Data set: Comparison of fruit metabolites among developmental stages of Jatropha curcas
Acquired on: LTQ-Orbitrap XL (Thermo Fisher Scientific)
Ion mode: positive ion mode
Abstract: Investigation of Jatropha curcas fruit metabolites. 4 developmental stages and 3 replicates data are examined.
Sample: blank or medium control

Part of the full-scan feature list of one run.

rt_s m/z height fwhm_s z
1881 172.087 3.9e4 49 -
1881 422.257 3.0e4 218 -
1881 286.201 2.0e4 80 -
1881 325.180 2.0e4 170 -
1883 570.325 2.9e4 28 -
1884 235.175 6.1e4 9 -
1884 237.148 3.6e4 30 -
1884 380.042 2.5e4 201 -
1884 235.192 2.2e4 25 -
1886 634.335 2.0e4 17 -
1888 822.409 2.0e4 34 -
1888 552.355 1.8e4 13 -
1888 396.226 1.6e4 29 -
1890 527.155 7.2e4 13 1
1890 442.337 2.1e4 34 -
1890 230.161 1.6e4 21 -
1894 235.187 3.3e4 9 -
1894 307.990 2.2e4 26 -
1894 299.258 1.7e4 19 -
1894 608.267 1.7e4 94 -
1898 297.188 2.5e4 104 -
1898 440.267 2.2e4 157 -
1900 349.198 1.7e4 77 -
1900 321.209 1.7e4 32 -
1900 355.045 1.6e4 37 -
1902 303.198 6.5e4 26 -
1902 320.225 4.9e4 115 -
1902 292.194 3.0e4 26 -
1902 835.410 2.3e4 60 -
1902 215.128 1.9e4 39 -
1903 229.143 2.6e4 18 -
1903 275.167 1.9e4 18 -
1903 188.718 1.7e4 223 -
1905 235.191 1.8e4 45 -
1905 267.159 1.7e4 83 -
1907 266.172 6.2e4 13 -
1907 570.827 2.2e4 140 -
1907 297.149 1.9e4 37 -
1909 327.199 3.1e4 20 -
1909 289.248 3.0e4 11 -
